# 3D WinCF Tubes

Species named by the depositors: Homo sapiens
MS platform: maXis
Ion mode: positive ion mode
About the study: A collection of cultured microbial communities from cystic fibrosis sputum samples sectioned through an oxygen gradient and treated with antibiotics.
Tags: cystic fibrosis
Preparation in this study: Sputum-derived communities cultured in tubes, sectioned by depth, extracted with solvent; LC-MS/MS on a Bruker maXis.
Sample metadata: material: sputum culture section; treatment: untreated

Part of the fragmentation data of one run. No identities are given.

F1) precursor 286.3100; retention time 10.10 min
133.0490; 135 | 146.0616; 319 | 147.0661; 160
158.0615; 185 | 158.0940; 137 | 161.8806; 148
162.0551; 142 | 175.0612; 710 | 176.0678; 200
186.0561; 999 | 188.0675; 547 | 189.0818; 129
199.0588; 139 | 214.1382; 148 | 226.1322; 123
228.1214; 127 | 266.2858; 221 | 283.9264; 137

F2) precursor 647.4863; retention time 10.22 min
95.0853; 141 | 119.8907; 124 | 171.0983; 122
184.0739; 205 | 251.1857; 120 | 264.2718; 161
271.2362; 133 | 309.1983; 128 | 359.3658; 128
371.8744; 122 | 441.2904; 146 | 492.4085; 181
501.3726; 137 | 609.3948; 133 | 631.6223; 128
645.4633; 200 | 645.6023; 185 | 647.4882; 999

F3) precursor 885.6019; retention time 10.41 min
80.9473; 516 | 136.0770; 459 | 147.0108; 582
179.1344; 442 | 207.9990; 574 | 227.0843; 524
305.9820; 999 | 306.9845; 442 | 375.2099; 442
578.5093; 516 | 688.5766; 492 | 739.1038; 451
756.5477; 483 | 770.4662; 451 | 771.4598; 467
882.0605; 565 | 882.4974; 787 | 882.7100; 524

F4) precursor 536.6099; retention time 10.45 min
111.1179; 83 | 132.1000; 86 | 151.0850; 82
174.9418; 96 | 281.2938; 311 | 282.2791; 999
282.3242; 100 | 283.1833; 93 | 283.2843; 190
284.3368; 93 | 299.3025; 155 | 300.3076; 94
327.3465; 83 | 499.3623; 86 | 520.5507; 106
534.0513; 90 | 534.3454; 106 | 536.6113; 438

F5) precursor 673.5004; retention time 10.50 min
86.0953; 120 | 109.0990; 100 | 124.0864; 99
145.1059; 85 | 150.0998; 105 | 164.0047; 85
237.2240; 123 | 245.1454; 88 | 247.0258; 89
289.1594; 88 | 301.1424; 95 | 325.2755; 88
335.2179; 114 | 336.2180; 128 | 339.2957; 99
391.2448; 99 | 617.5143; 88 | 673.5036; 999

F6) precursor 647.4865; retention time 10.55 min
104.0392; 113 | 134.0789; 89 | 149.1315; 78
152.1531; 83 | 178.9035; 78 | 211.2114; 81
259.1666; 95 | 260.8848; 88 | 262.2529; 195
264.2691; 251 | 265.9046; 81 | 313.2685; 120
335.2227; 85 | 391.2533; 99 | 392.2462; 83
406.3391; 83 | 517.3596; 92 | 647.4854; 999

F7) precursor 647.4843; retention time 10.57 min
85.1004; 104 | 166.0580; 87 | 180.9802; 87
250.2529; 93 | 258.2194; 100 | 262.2549; 139
262.2889; 96 | 264.2689; 132 | 335.2198; 207
339.1771; 90 | 364.1757; 112 | 391.2423; 196
508.3697; 146 | 627.6080; 99 | 645.4608; 202
645.5478; 90 | 645.6236; 145 | 647.4845; 999

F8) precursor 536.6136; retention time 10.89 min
107.0881; 105 | 199.1676; 88 | 207.1199; 100
254.1660; 97 | 264.2705; 83 | 270.3190; 102
281.2949; 238 | 282.2785; 999 | 282.3208; 122
283.2847; 97 | 284.3293; 80 | 299.3062; 265
300.3135; 154 | 411.2090; 118 | 479.3914; 100
493.5466; 142 | 534.5691; 155 | 536.6154; 562

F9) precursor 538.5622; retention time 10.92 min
119.9499; 135 | 135.1166; 122 | 136.0865; 111
167.1257; 131 | 173.0965; 129 | 184.8845; 112
256.2592; 168 | 282.2798; 999 | 283.2850; 159
284.3063; 125 | 299.3069; 252 | 309.3324; 135
383.2353; 109 | 383.9438; 109 | 472.3499; 116
492.5736; 111 | 536.4878; 125 | 536.6146; 537

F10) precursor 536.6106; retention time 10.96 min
82.9483; 109 | 87.9739; 124 | 98.1039; 107
178.0239; 111 | 256.2553; 189 | 265.2655; 135
281.2984; 490 | 282.2796; 664 | 283.2795; 198
299.3033; 107 | 300.3036; 142 | 350.3753; 107
352.3539; 111 | 436.9629; 116 | 517.5657; 111
533.3406; 118 | 533.5461; 124 | 536.6095; 999

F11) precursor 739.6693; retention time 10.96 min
83.8725; 124 | 120.9656; 170 | 164.0089; 296
184.0727; 150 | 208.0677; 125 | 210.1143; 117
225.2635; 130 | 258.1426; 167 | 259.1529; 142
260.1646; 999 | 261.1672; 323 | 262.1697; 111
286.1784; 304 | 288.1971; 312 | 480.5104; 111
597.4792; 116 | 599.5062; 150 | 697.4714; 117

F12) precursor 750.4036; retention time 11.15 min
93.0687; 140 | 119.0869; 107 | 120.9663; 109
164.0098; 136 | 167.0636; 107 | 180.9614; 114
184.0721; 115 | 185.0759; 136 | 241.1932; 119
260.1555; 102 | 286.1756; 98 | 292.1859; 110
313.3300; 103 | 705.5014; 114 | 709.3795; 999
710.3773; 594 | 711.3786; 596 | 712.3911; 157
